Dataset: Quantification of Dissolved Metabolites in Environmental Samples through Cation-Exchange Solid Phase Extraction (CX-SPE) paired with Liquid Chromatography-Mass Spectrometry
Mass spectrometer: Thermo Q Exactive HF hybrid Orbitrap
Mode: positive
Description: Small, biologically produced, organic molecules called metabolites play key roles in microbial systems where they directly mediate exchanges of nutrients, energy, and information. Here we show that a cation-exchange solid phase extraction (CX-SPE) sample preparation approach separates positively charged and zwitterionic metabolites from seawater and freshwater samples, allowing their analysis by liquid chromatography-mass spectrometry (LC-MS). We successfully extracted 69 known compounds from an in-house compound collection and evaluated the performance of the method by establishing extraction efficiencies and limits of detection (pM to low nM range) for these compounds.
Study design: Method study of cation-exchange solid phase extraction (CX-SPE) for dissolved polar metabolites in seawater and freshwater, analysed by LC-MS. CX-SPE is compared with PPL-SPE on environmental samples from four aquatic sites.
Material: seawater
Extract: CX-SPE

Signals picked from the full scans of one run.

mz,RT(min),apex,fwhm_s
85.077,3.73,1.8e5,7
172.091,3.73,1.4e5,12
73.077,3.74,1.8e5,83
101.071,3.74,1.7e5,75
154.080,3.74,1.1e5,17
125.071,3.79,1.5e5,31
150.112,3.90,4.0e5,5
111.092,3.91,3.5e5,6
81.045,3.91,2.0e5,270
116.071,3.95,1.1e6,19
405.199,3.99,9.3e4,158
230.248,3.99,9.2e4,23
257.151,4.06,1.0e5,88
213.094,4.09,1.3e5,52
105.045,4.12,1.1e5,6
125.082,4.17,4.3e5,232
110.060,4.17,1.7e5,24
105.045,4.21,1.1e5,5
272.970,4.24,2.0e5,407
105.045,4.26,1.2e5,20
139.050,4.57,9.0e4,24
105.045,4.60,1.1e5,7
60.045,4.70,3.0e5,67
112.062,4.73,9.2e4,13
101.071,4.76,1.6e5,98
383.153,4.78,2.4e5,36
105.045,4.78,1.1e5,8
273.089,4.90,1.0e6,25
117.114,4.92,4.9e5,7
105.045,4.92,1.1e5,17
250.988,4.98,2.5e6,359
268.014,5.01,1.5e5,334
141.047,5.01,1.2e5,24
92.037,5.03,2.7e6,733
265.003,5.03,2.1e5,312
276.196,5.03,2.1e5,452
319.055,5.04,3.0e5,19
313.176,5.04,1.2e5,444
404.032,5.04,1.2e5,16
117.114,5.06,6.4e5,11
180.109,5.06,4.8e5,14
383.218,5.06,3.1e5,442
257.152,5.06,1.4e5,17
678.997,5.06,1.1e5,14
228.123,5.06,1.0e5,271
404.078,5.06,9.0e4,16
107.967,5.07,3.5e5,15
93.041,5.07,1.6e5,484
530.143,5.07,1.4e5,18
136.062,5.07,1.2e5,22
96.045,5.09,9.8e6,17
105.045,5.21,1.2e5,4
135.097,5.21,1.1e5,19
105.045,5.26,1.1e5,5
174.137,5.31,2.1e5,21
128.131,5.31,1.3e5,21
105.045,5.37,9.7e4,5
213.094,5.45,1.2e5,34
105.045,5.62,1.2e5,13
143.084,5.68,2.3e5,5
105.045,5.73,1.0e5,6
143.083,5.78,6.9e5,6
213.094,5.79,1.2e5,6
140.068,5.84,1.7e5,7
91.030,5.90,2.9e5,6
142.078,5.96,2.1e6,18
444.380,5.96,1.6e5,382
91.030,5.99,2.9e5,82
142.080,6.04,1.8e7,19
140.068,6.04,2.7e5,19
441.271,6.04,2.0e5,369
400.244,6.04,2.0e5,288
274.274,6.04,1.8e5,476
141.074,6.05,6.1e7,26
199.127,6.05,5.7e6,24
200.134,6.05,1.7e6,26
138.055,6.05,9.9e5,26
98.091,6.05,3.8e5,25
105.045,6.05,1.1e5,10
196.108,6.05,1.1e5,23
97.084,6.07,1.2e6,25
420.121,6.07,1.3e5,142
142.080,6.10,1.7e7,8
143.078,6.10,3.2e5,23
60.045,6.12,2.9e5,74
105.045,6.15,1.1e5,13
195.027,6.32,1.0e5,26
61.040,6.35,2.0e5,11
105.045,6.37,9.8e4,6
75.056,6.54,2.6e5,16
105.045,6.62,1.1e5,13
105.045,6.68,9.8e4,4
188.092,6.70,2.3e5,19
245.981,6.70,1.1e5,13
318.123,6.70,1.1e5,10
457.069,6.72,1.1e5,12
257.151,6.72,9.6e4,93
213.094,6.76,1.5e5,53
105.045,6.76,1.0e5,5
60.045,6.86,3.4e5,17
99.056,6.89,4.4e5,20
105.045,6.92,1.0e5,13
75.056,6.97,3.0e5,42
85.077,6.97,2.0e5,4
62.061,7.01,2.4e5,109
225.207,7.04,1.6e5,230
422.184,7.04,9.7e4,84
96.064,7.08,1.8e5,312
76.076,7.25,1.5e6,19
118.087,7.26,2.5e5,93
127.073,7.28,3.6e5,13
105.045,7.30,1.0e5,12
60.045,7.31,4.6e5,16
87.094,7.33,1.5e5,14
133.099,7.34,3.1e5,15
91.030,7.34,2.5e5,5
105.045,7.34,1.0e5,8
117.049,7.39,1.6e6,11
175.102,7.39,1.5e5,10
112.051,7.39,9.8e4,17
424.186,7.42,9.7e4,266
412.390,7.44,1.7e5,4
187.127,7.45,1.4e5,144
106.087,7.45,1.2e5,69
421.200,7.45,9.5e4,124
128.954,7.47,1.9e5,145
60.045,7.50,5.1e5,12
105.045,7.51,9.3e4,6
656.253,7.56,1.2e5,83
140.034,7.56,9.6e4,17
105.045,7.58,1.1e5,8
489.046,7.58,1.0e5,10
181.011,7.59,8.4e7,17
186.124,7.59,1.3e6,168
75.056,7.59,2.6e5,49
119.992,7.59,2.0e5,16
115.948,7.59,1.2e5,17
239.065,7.61,1.2e6,16
72.081,7.61,2.5e5,54
100.937,7.61,1.1e5,15
180.008,7.63,1.4e6,17
62.982,7.63,1.8e5,209
159.076,7.63,1.7e5,500
165.988,7.63,1.3e5,16
578.275,7.64,1.1e5,139
60.045,7.66,5.7e5,11
213.123,7.69,4.9e5,230
91.030,7.69,3.0e5,25
128.954,7.69,2.0e5,23
213.094,7.69,1.8e5,48
214.099,7.70,2.8e5,518
230.048,7.70,1.1e5,14
212.033,7.72,1.2e5,237
101.071,7.74,1.9e5,183
182.153,7.75,1.1e6,16
123.097,7.75,5.5e5,16
123.103,7.75,2.0e5,17
124.100,7.77,2.2e7,16
118.087,7.77,6.4e6,17
176.139,7.77,2.9e5,17
72.081,7.80,2.0e5,56
100.076,7.81,1.9e5,11
91.030,7.86,2.4e5,25
81.045,7.88,1.7e5,128
339.621,7.95,2.1e5,68
412.390,8.00,1.2e5,4
139.050,8.02,1.3e5,7
105.045,8.10,9.9e4,6
128.954,8.11,2.1e5,26
503.124,8.11,1.1e5,83
60.045,8.14,5.7e5,24
139.050,8.17,3.8e5,13
130.123,8.20,1.4e5,88
138.055,8.27,3.4e5,15
412.390,8.28,1.0e5,4
197.040,8.30,3.2e5,9
60.045,8.39,6.6e5,13
122.097,8.49,8.8e4,829
126.137,8.52,6.4e5,13
128.954,8.52,2.3e5,16
80.132,8.53,2.9e5,12
222.113,8.61,8.9e4,15
127.073,8.63,1.5e5,105
93.022,8.67,1.8e5,80
461.139,8.69,1.1e5,48
412.390,8.69,1.0e5,4
91.030,8.74,2.5e5,33
105.045,8.74,9.3e4,12
155.054,8.75,8.1e5,12
235.081,8.75,4.8e5,232
177.036,8.75,4.3e5,12
231.134,8.77,1.5e5,205
91.030,8.78,2.1e5,6
95.024,8.78,2.0e5,14
60.045,8.80,7.6e5,24
113.035,8.81,1.4e5,9
105.045,8.81,1.0e5,29
122.081,8.83,1.7e6,11
128.954,8.83,2.5e5,29
333.169,8.83,1.7e5,11
